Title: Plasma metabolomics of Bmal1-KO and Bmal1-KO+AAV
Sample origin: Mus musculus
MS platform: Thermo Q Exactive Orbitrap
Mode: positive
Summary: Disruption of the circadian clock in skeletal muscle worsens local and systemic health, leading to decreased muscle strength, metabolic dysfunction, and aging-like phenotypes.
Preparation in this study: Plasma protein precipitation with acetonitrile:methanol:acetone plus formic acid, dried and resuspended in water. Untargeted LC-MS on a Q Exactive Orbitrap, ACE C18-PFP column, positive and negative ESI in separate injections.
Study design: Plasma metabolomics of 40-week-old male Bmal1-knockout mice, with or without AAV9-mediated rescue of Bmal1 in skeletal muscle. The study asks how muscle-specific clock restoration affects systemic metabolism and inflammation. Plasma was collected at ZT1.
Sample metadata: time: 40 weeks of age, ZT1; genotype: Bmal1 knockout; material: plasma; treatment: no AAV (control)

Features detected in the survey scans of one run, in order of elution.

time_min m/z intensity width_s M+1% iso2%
1.95 226.128 1.2e5 3 - -
1.95 110.060 1.0e5 3 - -
1.96 359.045 4.0e5 3 15 -
1.96 267.951 2.5e5 5 - -
1.96 375.009 2.7e5 4 16 -
1.96 186.033 2.7e5 4 - -
1.96 255.021 1.5e5 5 - -
1.96 239.088 1.3e5 29 - -
1.96 559.007 1.2e5 3 19 -
1.96 390.981 4.3e5 4 20 -
1.96 389.973 2.4e5 4 - -
1.96 285.962 1.1e5 5 - -
1.97 312.110 1.7e5 4 - -
1.97 168.027 1.2e5 4 - -
1.97 207.012 4.1e5 4 - -
1.97 252.987 3.7e5 5 - -
1.97 397.042 3.2e5 3 15 -
1.97 268.959 2.8e5 5 - -
1.97 353.058 2.7e5 3 17 -
1.97 543.038 2.6e5 3 28 -
1.97 126.030 1.2e5 3 - -
1.97 141.041 2.7e5 4 - -
1.97 375.039 2.7e5 3 - -
1.97 356.037 1.3e5 3 34 -
1.98 197.013 1.6e5 4 - -
1.98 139.075 1.5e5 5 - -
1.98 140.031 1.7e5 3 - -
1.99 118.050 3.1e5 3 - -
1.99 126.055 1.9e5 3 - -
2.00 290.134 1.4e5 3 - -
2.00 175.144 1.2e5 6 - -
2.00 90.055 1.1e5 8 - -
2.03 147.029 1.6e5 4 - -
2.04 129.018 3.5e5 4 5 -
2.04 215.016 3.3e5 4 7 -
2.04 102.970 1.5e5 43 - -
2.04 114.055 3.7e5 4 7 -
2.04 97.008 1.4e5 15 - -
2.05 154.047 4.2e5 5 6 -
2.05 132.065 3.4e5 6 6 -
2.06 128.019 8.3e5 45 - -
2.06 118.123 3.3e5 10 - -
2.06 105.003 1.5e5 15 - -
2.06 230.149 1.3e5 3 - -
2.07 175.003 6.2e5 3 - -
2.07 135.011 3.7e5 3 - -
2.07 130.016 1.2e5 49 - -
2.07 175.107 2.2e5 3 8 -
2.07 153.021 1.4e5 3 - -
2.07 190.118 1.4e5 3 - -
2.10 139.050 6.1e5 3 8 -
2.12 148.977 5.3e5 16 - -
2.12 139.982 2.7e5 17 - -
2.12 143.997 2.5e5 43 - -
2.12 83.022 2.0e5 17 - -
2.13 178.016 1.3e5 5 - -
2.15 125.021 2.6e5 4 - -
2.16 79.018 8.0e5 54 - -
2.16 99.531 5.2e5 15 - -
2.16 125.003 1.4e5 16 - -
2.16 88.024 9.6e5 15 - -
2.17 205.154 2.0e5 7 10 -
2.17 203.138 1.1e5 14 - -
2.18 166.086 2.2e5 3 10 -
2.18 172.977 1.0e5 52 - -
2.19 286.139 1.4e5 3 12 -
2.20 176.972 3.4e5 17 - -
2.21 131.034 1.5e5 4 - -
2.22 156.042 5.7e5 15 - -
2.22 130.086 1.0e5 4 - -
2.23 189.055 1.1e5 4 - -
2.24 113.031 1.5e5 5 - -
2.25 189.006 2.9e5 6 - -
2.25 191.040 2.5e5 5 - -
2.25 221.982 3.5e5 5 - -
2.25 221.023 1.2e5 5 - -
2.26 193.028 2.8e5 5 - -
2.26 264.037 1.1e5 3 - -
2.26 204.979 9.2e5 5 6 16
2.26 226.082 5.7e5 3 10 -
2.26 351.095 5.4e5 3 - -
2.26 275.047 3.4e5 4 10 -
2.26 248.063 2.5e5 3 12 -
2.26 365.142 1.9e5 3 16 -
2.26 293.054 1.7e5 4 - -
2.26 277.076 1.5e5 4 21 -
2.26 265.059 1.4e5 3 - -
2.26 161.012 1.3e5 4 - -
2.26 165.033 1.2e5 5 - -
2.26 141.071 1.1e5 6 - -
2.26 233.059 9.3e5 3 10 -
2.26 263.020 7.9e5 3 - -
2.26 335.118 4.0e5 3 27 -
2.26 247.048 3.8e5 4 9 -
2.26 337.105 2.9e5 3 14 -
2.26 367.067 2.7e5 3 - -
2.26 217.987 2.3e5 4 - -
2.26 218.995 2.1e5 3 - -
2.26 253.065 1.5e5 3 - -
2.26 122.036 1.2e5 5 - -
